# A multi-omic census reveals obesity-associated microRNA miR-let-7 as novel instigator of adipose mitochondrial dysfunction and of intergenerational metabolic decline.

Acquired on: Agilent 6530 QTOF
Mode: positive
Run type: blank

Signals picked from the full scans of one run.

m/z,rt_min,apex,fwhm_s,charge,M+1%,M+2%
195.996,5.45,1.0e3,8,-,-,-
173.031,5.46,1.7e3,2,-,-,-
113.963,5.46,9.1e2,4,-,-,-
253.045,5.46,3.5e3,2,-,-,-
461.154,5.46,2.9e3,2,-,-,-
143.513,5.46,1.7e3,2,-,-,-
493.059,5.46,1.7e3,2,-,-,-
228.055,5.46,1.5e3,1,-,-,-
144.532,5.46,1.5e3,2,-,-,-
550.214,5.46,1.3e3,2,-,-,-
471.075,5.46,1.3e3,2,-,-,-
263.000,5.46,9.8e2,3,-,-,-
115.013,5.46,8.7e2,2,-,-,-
164.026,5.47,3.3e3,3,-,-,-
118.086,5.47,2.4e3,43,-,-,-
395.150,5.47,2.0e3,8,-,-,-
455.103,5.47,1.9e3,1,-,-,-
260.038,5.47,1.3e3,2,-,-,-
417.126,5.47,1.2e3,2,-,-,-
148.051,5.47,9.2e2,2,-,-,-
440.177,5.47,9.1e2,4,-,-,-
717.122,5.47,8.7e2,6,-,-,-
517.163,5.47,8.6e2,3,-,-,-
545.249,5.47,7.5e2,3,-,-,-
135.525,5.47,1.6e3,2,-,-,-
165.088,5.47,1.0e3,2,-,-,-
156.042,5.48,1.2e3,16,-,-,-
154.973,5.48,1.1e3,2,-,-,-
309.111,5.48,2.5e3,1,-,-,-
216.195,5.48,8.9e2,2,-,-,-
703.326,5.49,9.7e2,7,1,42,-
388.173,5.50,8.9e2,2,-,-,-
110.013,5.50,8.9e2,2,-,-,-
177.092,5.51,3.4e3,2,-,-,-
159.079,5.51,1.2e3,4,-,-,-
318.043,5.51,1.0e3,2,-,-,-
88.510,5.51,8.4e2,16,-,-,-
149.988,5.51,7.5e2,6,-,-,-
122.964,5.52,1.7e3,21,-,-,-
353.140,5.52,1.7e3,2,-,-,-
207.065,5.52,1.5e3,3,-,-,-
177.148,5.52,8.9e2,3,-,-,-
100.182,5.52,7.8e2,2,-,-,-
195.123,5.52,7.4e2,2,-,-,-
199.129,5.53,1.5e3,2,-,-,-
351.121,5.53,1.2e3,3,-,-,-
110.010,5.53,1.1e3,5,-,-,-
959.969,5.53,9.8e2,5,-,-,-
389.247,5.53,9.4e2,3,-,-,-
411.119,5.53,9.2e2,2,-,-,-
179.031,5.54,2.3e3,3,-,-,-
203.071,5.54,1.5e3,2,-,-,-
420.319,5.54,9.3e2,1,-,-,-
544.246,5.54,8.6e2,3,-,-,-
944.991,5.54,8.5e2,3,-,-,-
144.035,5.54,7.5e2,4,-,-,-
359.206,5.54,3.4e3,2,-,-,-
357.054,5.54,2.7e3,2,1,22,-
150.531,5.54,1.6e3,2,-,-,-
316.026,5.54,1.6e3,2,-,-,-
238.108,5.54,1.3e3,2,-,-,-
171.045,5.54,1.1e3,2,-,-,-
184.985,5.54,1.0e3,16,-,-,-
417.130,5.54,7.9e2,1,-,-,-
175.077,5.54,7.8e2,2,-,-,-
329.099,5.55,1.6e3,3,-,-,-
151.035,5.55,1.1e3,12,-,-,-
694.136,5.55,1.1e3,4,1,45,-
716.122,5.55,1.0e3,17,-,-,-
403.233,5.56,1.2e3,3,-,-,-
359.130,5.57,1.9e3,5,-,-,-
403.228,5.57,1.6e3,3,-,-,-
633.308,5.57,1.0e3,3,-,-,-
145.081,5.57,9.2e2,3,-,-,-
178.123,5.57,1.4e3,5,-,-,-
81.521,5.58,2.7e3,48,-,-,-
499.111,5.58,1.3e3,2,-,-,-
455.150,5.58,1.1e3,2,-,-,-
100.186,5.58,7.9e2,3,-,-,-
477.132,5.58,7.7e2,3,-,-,-
469.241,5.58,1.9e3,2,-,-,-
659.298,5.58,1.2e3,4,-,-,-
90.009,5.58,1.1e3,8,-,-,-
335.206,5.58,7.5e2,4,-,-,-
100.156,5.59,1.4e3,15,-,-,-
199.135,5.59,8.3e2,4,-,-,-
97.969,5.59,1.7e3,26,-,-,-
287.268,5.59,1.4e3,3,-,-,-
145.985,5.59,1.0e3,5,-,-,-
217.105,5.59,1.0e3,7,-,-,-
184.983,5.59,8.3e2,4,-,-,-
68.994,5.60,1.2e3,9,-,-,-
391.274,5.60,1.1e3,4,-,-,-
552.337,5.60,3.0e3,2,1,34,-
242.281,5.60,2.3e3,3,-,-,-
136.052,5.60,1.7e3,15,-,-,-
720.359,5.60,9.0e2,5,-,-,-
142.960,5.60,8.9e2,13,-,-,-
315.175,5.60,8.6e2,5,-,-,-
596.362,5.61,1.2e3,2,-,-,-
159.968,5.61,8.2e2,13,-,-,-
227.128,5.61,7.5e2,5,-,-,-
374.101,5.62,3.1e3,5,-,-,-
434.236,5.62,1.9e3,2,-,-,-
543.138,5.62,1.4e3,2,-,-,-
516.199,5.62,1.2e3,2,-,-,-
572.257,5.62,8.1e2,4,-,-,-
362.217,5.62,7.6e2,7,-,-,-
521.159,5.62,7.5e2,3,-,-,-
395.154,5.62,1.4e3,5,-,-,-
383.156,5.62,1.2e3,5,-,-,-
154.968,5.62,1.0e3,9,-,-,-
478.258,5.62,8.2e2,2,-,-,-
544.249,5.62,7.7e2,4,-,-,-
195.994,5.63,1.2e3,30,-,-,-
367.174,5.63,3.0e3,6,1,29,-
350.066,5.63,1.4e3,3,-,-,-
227.125,5.63,8.3e2,10,-,-,-
405.205,5.64,1.1e3,3,-,-,-
326.141,5.64,8.3e2,3,-,-,-
560.224,5.64,2.1e3,2,-,-,-
587.162,5.64,1.7e3,2,-,-,-
100.156,5.64,1.4e3,4,-,-,-
217.104,5.64,9.7e2,2,-,-,-
565.180,5.64,7.7e2,2,-,-,-
183.988,5.64,7.6e2,11,-,-,-
109.100,5.65,2.6e3,2,-,-,-
434.197,5.65,2.6e3,2,1,30,-
151.111,5.65,2.2e3,7,-,-,-
207.080,5.65,1.1e3,1,-,-,-
107.086,5.65,8.3e2,3,-,-,-
217.108,5.65,7.4e2,3,-,-,-
178.123,5.65,1.3e3,4,-,-,-
205.085,5.66,1.0e3,2,-,-,-
959.965,5.66,2.1e3,8,-,-,-
631.186,5.66,1.4e3,2,-,-,-
604.250,5.66,1.1e3,2,-,-,-
91.505,5.66,1.1e3,4,-,-,-
609.212,5.66,9.1e2,3,-,-,-
263.078,5.67,2.4e3,3,-,-,-
637.261,5.67,1.3e3,13,-,-,-
944.995,5.67,1.1e3,16,-,-,-
100.184,5.67,8.3e2,8,-,-,-
173.078,5.67,7.8e2,6,-,-,-
123.059,5.67,7.6e2,2,-,-,-
144.034,5.68,1.1e3,5,-,-,-
314.305,5.68,3.5e3,2,-,-,-
159.025,5.68,1.5e3,2,-,-,-
336.181,5.68,1.3e3,3,-,-,-
110.012,5.68,1.3e3,12,-,-,-
648.278,5.68,9.4e2,2,-,-,-
653.231,5.68,7.8e2,3,-,-,-
322.167,5.69,8.1e2,2,-,-,-
223.991,5.69,1.3e3,3,-,-,-
296.255,5.70,1.6e3,2,-,-,-
167.013,5.70,1.9e3,47,-,-,-
450.266,5.70,1.2e3,2,-,-,-
159.970,5.70,8.0e2,7,-,-,-
158.963,5.72,1.4e3,33,-,-,-
184.985,5.72,1.0e3,3,-,-,-
144.139,5.73,1.3e3,2,-,-,-
233.176,5.73,9.2e2,2,-,-,-
457.275,5.73,8.1e2,5,-,-,-
255.155,5.73,1.1e3,3,-,-,-
288.289,5.73,8.0e2,2,-,-,-
191.102,5.74,1.2e3,4,-,-,-
173.081,5.74,1.0e3,5,-,-,-
186.222,5.74,7.8e2,2,-,-,-
384.106,5.75,1.9e3,2,-,-,-
106.085,5.75,1.7e3,17,-,-,-
316.284,5.75,1.7e3,2,-,-,-
415.227,5.75,8.8e2,3,-,-,-
100.182,5.75,8.3e2,2,-,-,-
328.320,5.76,2.3e3,2,-,-,-
924.014,5.76,1.5e3,60,-,-,-
175.036,5.76,1.2e3,4,-,-,-
184.987,5.76,1.3e3,8,-,-,-
110.014,5.76,8.2e2,4,-,-,-
716.130,5.76,7.6e2,3,-,-,-
185.117,5.77,1.6e3,10,-,-,-
236.163,5.77,9.3e2,2,-,-,-
272.257,5.78,2.1e3,2,-,-,-
154.966,5.78,9.3e2,5,-,-,-
427.154,5.79,2.0e3,4,-,-,-
139.963,5.79,8.2e2,9,-,-,-
274.276,5.79,1.9e3,4,-,-,-
145.079,5.79,1.1e3,6,-,-,-
391.284,5.79,1.0e3,4,-,-,-
615.274,5.80,9.9e2,15,-,-,-
151.103,5.81,8.7e2,3,-,-,-
288.287,5.81,2.1e3,2,-,-,-
195.124,5.81,8.8e2,9,-,-,-
140.962,5.81,7.6e2,12,-,-,-
223.170,5.82,3.0e3,2,-,-,-
173.078,5.82,1.0e3,10,-,-,-
442.323,5.82,1.3e3,5,-,-,-
213.147,5.82,9.9e2,4,-,-,-
143.959,5.82,7.9e2,7,-,-,-
154.969,5.83,8.9e2,3,-,-,-
205.152,5.83,8.7e2,2,-,-,-
